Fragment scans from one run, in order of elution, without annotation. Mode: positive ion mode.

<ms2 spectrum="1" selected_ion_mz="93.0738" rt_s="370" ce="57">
<mz>79.7643 73.6638 55.6218 52.9452 52.3780</mz>
<y>76.4 78.9 100.0 68.4 69.3</y>
</ms2>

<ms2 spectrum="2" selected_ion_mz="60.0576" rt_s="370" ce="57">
<mz>60.0638 60.0557 60.0446</mz>
<y>43.9 100.0 16.2</y>
</ms2>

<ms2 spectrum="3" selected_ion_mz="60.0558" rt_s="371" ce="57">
<mz>60.0638 60.0557</mz>
<y>28.4 100.0</y>
</ms2>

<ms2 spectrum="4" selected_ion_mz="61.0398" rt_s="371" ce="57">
<mz>61.0590 61.0530 61.0398</mz>
<y>19.7 21.5 100.0</y>
</ms2>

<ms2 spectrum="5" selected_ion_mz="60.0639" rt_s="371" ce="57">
<mz>60.0558</mz>
<y>100.0</y>
</ms2>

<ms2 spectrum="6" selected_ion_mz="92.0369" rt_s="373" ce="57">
<mz>71.0116 65.9516 52.0184</mz>
<y>69.3 70.4 100.0</y>
</ms2>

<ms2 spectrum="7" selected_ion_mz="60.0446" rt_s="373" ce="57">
<mz>60.0558</mz>
<y>100.0</y>
</ms2>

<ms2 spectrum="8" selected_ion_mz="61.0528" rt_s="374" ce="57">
<mz>61.0529 56.9075 54.9623 51.2798</mz>
<y>100.0 3.0 2.2 2.2</y>
</ms2>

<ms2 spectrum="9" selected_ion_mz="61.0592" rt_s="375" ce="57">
<mz>61.0591 59.0920</mz>
<y>100.0 1.5</y>
</ms2>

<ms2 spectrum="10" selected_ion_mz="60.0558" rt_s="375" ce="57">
<mz>60.0558</mz>
<y>100.0</y>
</ms2>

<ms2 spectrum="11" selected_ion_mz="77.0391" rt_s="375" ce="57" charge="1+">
<mz>77.0390 68.0656 65.5774 64.8346 60.0982 53.0389 51.0232</mz>
<y>37.1 25.4 23.5 27.6 29.2 36.1 100.0</y>
</ms2>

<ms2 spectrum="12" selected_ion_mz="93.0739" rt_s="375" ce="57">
<mz>85.2056 73.9512 68.1815 51.2782 51.1428</mz>
<y>97.5 100.0 87.9 71.7 71.0</y>
</ms2>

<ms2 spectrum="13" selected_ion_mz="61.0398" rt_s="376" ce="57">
<mz>61.0398 52.1670</mz>
<y>100.0 1.9</y>
</ms2>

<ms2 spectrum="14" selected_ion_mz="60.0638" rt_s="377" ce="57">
<mz>60.0558</mz>
<y>100.0</y>
</ms2>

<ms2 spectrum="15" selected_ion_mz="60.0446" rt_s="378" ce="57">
<mz>60.0558</mz>
<y>100.0</y>
</ms2>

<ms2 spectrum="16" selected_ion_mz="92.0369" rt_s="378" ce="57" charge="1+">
<mz>65.0998 62.1803</mz>
<y>100.0 85.9</y>
</ms2>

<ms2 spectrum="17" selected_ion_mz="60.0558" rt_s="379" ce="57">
<mz>60.0809 60.0558</mz>
<y>0.6 100.0</y>
</ms2>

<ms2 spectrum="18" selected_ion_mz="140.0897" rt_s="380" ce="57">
<mz>140.0898 121.6183 97.0839 59.7943 55.4602 52.8114</mz>
<y>100.0 3.3 28.0 3.2 2.9 3.3</y>
</ms2>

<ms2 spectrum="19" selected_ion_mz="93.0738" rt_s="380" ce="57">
<mz>86.6664 76.1160 68.4083 50.9607</mz>
<y>100.0 91.5 97.8 86.6</y>
</ms2>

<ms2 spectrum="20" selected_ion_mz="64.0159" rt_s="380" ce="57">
<mz>58.4600</mz>
<y>100.0</y>
</ms2>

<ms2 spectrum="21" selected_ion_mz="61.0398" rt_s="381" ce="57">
<mz>61.0398 57.8623 56.6901 55.9316 51.2316</mz>
<y>100.0 1.6 2.0 1.6 2.2</y>
</ms2>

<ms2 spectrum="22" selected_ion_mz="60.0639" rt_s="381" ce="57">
<mz>60.0638 60.0557 60.0446</mz>
<y>39.1 100.0 17.6</y>
</ms2>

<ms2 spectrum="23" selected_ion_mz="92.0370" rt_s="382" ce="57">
<mz>83.9849 83.8835 80.9213 78.9056 78.0877 78.0822 76.9429 74.9680 74.0134 70.0298 67.9255 66.0788 66.0325 63.0293 52.0185</mz>
<y>89.4 91.0 82.7 95.6 100.0 84.7 94.2 85.7 81.6 95.0 90.2 73.3 97.2 81.8 89.9</y>
</ms2>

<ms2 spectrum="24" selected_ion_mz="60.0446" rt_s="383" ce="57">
<mz>60.0639 60.0556 60.0446</mz>
<y>71.4 100.0 29.3</y>
</ms2>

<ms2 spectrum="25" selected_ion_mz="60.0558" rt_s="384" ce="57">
<mz>60.0639 60.0556 60.0446</mz>
<y>78.7 100.0 36.9</y>
</ms2>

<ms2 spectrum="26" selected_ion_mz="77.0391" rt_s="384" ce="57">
<mz>72.6331 51.6309 51.4921 51.0232</mz>
<y>20.9 19.9 20.6 100.0</y>
</ms2>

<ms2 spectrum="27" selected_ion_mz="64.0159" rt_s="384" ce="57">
<mz>61.0579 55.0492</mz>
<y>100.0 96.5</y>
</ms2>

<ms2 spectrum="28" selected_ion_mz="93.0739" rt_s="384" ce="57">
<mz>52.6042 50.9800</mz>
<y>83.3 100.0</y>
</ms2>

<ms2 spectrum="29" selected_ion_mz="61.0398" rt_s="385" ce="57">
<mz>61.0398 59.1442 50.0404</mz>
<y>100.0 1.9 1.5</y>
</ms2>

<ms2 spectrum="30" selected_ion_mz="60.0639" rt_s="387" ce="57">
<mz>60.0638 60.0555 60.0446</mz>
<y>84.3 100.0 46.3</y>
</ms2>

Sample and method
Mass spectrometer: Thermo Q Exactive HF hybrid Orbitrap
Run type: blank
Data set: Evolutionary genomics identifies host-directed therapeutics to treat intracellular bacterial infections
